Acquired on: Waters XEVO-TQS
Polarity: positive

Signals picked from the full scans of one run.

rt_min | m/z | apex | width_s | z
0.35 | 485.886 | 1.3e8 | 126 | -
0.82 | 485.823 | 1.3e8 | 124 | -
0.82 | 486.516 | 1.3e8 | 124 | 2
0.82 | 485.760 | 1.3e8 | 122 | -
0.82 | 334.353 | 1.3e8 | 128 | -
0.82 | 458.667 | 1.3e8 | 56 | 1
0.82 | 305.307 | 1.3e8 | 118 | -
0.82 | 458.730 | 1.3e8 | 54 | 1
0.82 | 486.579 | 1.2e8 | 120 | 2
0.82 | 459.171 | 1.2e8 | 56 | 2
0.82 | 458.793 | 1.2e8 | 56 | 1
0.82 | 458.919 | 1.2e8 | 56 | 2
0.82 | 485.697 | 1.2e8 | 56 | -
0.82 | 459.297 | 1.2e8 | 56 | 1
0.82 | 458.856 | 1.2e8 | 56 | 1
0.82 | 459.045 | 1.2e8 | 56 | 1
0.82 | 334.416 | 1.2e8 | 128 | -
0.82 | 459.360 | 1.2e8 | 54 | -
0.82 | 305.370 | 1.2e8 | 120 | -
0.82 | 486.642 | 1.1e8 | 120 | 2
0.82 | 459.486 | 9.8e7 | 56 | -
0.82 | 361.887 | 9.5e7 | 128 | -
0.82 | 487.209 | 9.2e7 | 56 | 1
0.82 | 305.433 | 9.1e7 | 120 | -
0.82 | 487.272 | 8.9e7 | 54 | -
0.82 | 334.479 | 8.8e7 | 128 | -
0.82 | 486.768 | 8.8e7 | 122 | -
0.82 | 487.336 | 8.5e7 | 120 | -
0.82 | 486.894 | 8.4e7 | 122 | 2
0.82 | 486.831 | 8.3e7 | 122 | 1
0.82 | 486.705 | 8.3e7 | 120 | -
0.82 | 486.957 | 8.0e7 | 122 | 2
0.82 | 362.455 | 6.7e7 | 128 | -
0.82 | 485.634 | 6.7e7 | 54 | -
0.82 | 334.542 | 5.3e7 | 120 | -
0.82 | 459.612 | 5.0e7 | 56 | 2
0.82 | 362.518 | 4.7e7 | 128 | -
0.99 | 227.996 | 5.2e7 | 6 | -
0.99 | 227.933 | 5.1e7 | 6 | -
1.59 | 95.680 | 5.8e7 | 12 | -
1.59 | 95.996 | 5.7e7 | 12 | -
1.59 | 95.870 | 5.7e7 | 12 | -
1.59 | 95.933 | 5.7e7 | 10 | -
1.59 | 95.743 | 5.6e7 | 10 | -
1.59 | 96.059 | 5.5e7 | 12 | -
1.59 | 95.807 | 5.5e7 | 12 | -
1.59 | 96.122 | 5.2e7 | 12 | -
1.59 | 95.617 | 5.1e7 | 10 | -
1.59 | 95.554 | 4.7e7 | 12 | -
1.62 | 303.479 | 1.0e8 | 128 | -
1.79 | 175.763 | 7.3e7 | 24 | -
1.79 | 175.889 | 7.0e7 | 24 | -
1.79 | 175.952 | 6.7e7 | 24 | -
1.79 | 175.637 | 6.6e7 | 24 | -
1.79 | 176.141 | 6.2e7 | 20 | -
1.79 | 175.385 | 5.0e7 | 24 | -
1.79 | 140.731 | 4.7e7 | 12 | -
1.79 | 140.920 | 4.7e7 | 12 | -
1.79 | 176.204 | 4.7e7 | 24 | -
1.82 | 176.015 | 7.2e7 | 24 | -
1.82 | 175.826 | 7.1e7 | 24 | 2
1.82 | 176.078 | 6.9e7 | 22 | -
1.82 | 175.700 | 6.8e7 | 26 | -
1.82 | 175.511 | 6.4e7 | 24 | -
1.82 | 175.574 | 6.3e7 | 24 | -
1.82 | 175.448 | 5.7e7 | 24 | -
2.16 | 184.836 | 1.3e8 | 12 | 2
2.16 | 184.899 | 1.3e8 | 12 | 2
2.16 | 185.025 | 1.3e8 | 12 | -
2.16 | 184.962 | 1.3e8 | 12 | 2
2.16 | 185.088 | 1.3e8 | 12 | -
2.16 | 184.773 | 1.2e8 | 12 | -
2.16 | 184.710 | 1.2e8 | 12 | -
2.16 | 185.151 | 1.2e8 | 12 | -
2.16 | 184.584 | 1.2e8 | 12 | -
2.16 | 184.647 | 1.1e8 | 12 | -
2.16 | 184.521 | 1.1e8 | 12 | -
2.16 | 184.458 | 9.6e7 | 12 | -
2.16 | 185.214 | 9.6e7 | 12 | -
2.16 | 185.277 | 7.6e7 | 10 | 2
2.16 | 184.395 | 6.8e7 | 12 | -
2.19 | 168.076 | 1.3e8 | 144 | 2
2.19 | 167.887 | 1.3e8 | 144 | -
2.19 | 167.824 | 1.3e8 | 144 | -
2.19 | 154.908 | 6.1e7 | 18 | 2
2.19 | 154.845 | 5.3e7 | 18 | 2
2.19 | 155.097 | 5.2e7 | 18 | -
2.19 | 154.971 | 5.2e7 | 18 | -
2.19 | 154.782 | 5.0e7 | 18 | -
2.19 | 154.719 | 5.0e7 | 18 | -
2.19 | 154.656 | 4.8e7 | 18 | -
2.19 | 155.034 | 4.7e7 | 18 | -
2.22 | 167.446 | 1.3e8 | 140 | -
2.22 | 168.202 | 1.3e8 | 142 | 2
2.22 | 168.139 | 1.3e8 | 144 | 2
2.22 | 168.013 | 1.3e8 | 144 | 2
2.22 | 167.950 | 1.3e8 | 144 | 2
2.22 | 167.572 | 1.3e8 | 142 | -
2.22 | 167.509 | 1.3e8 | 142 | -
2.22 | 167.635 | 1.3e8 | 142 | -
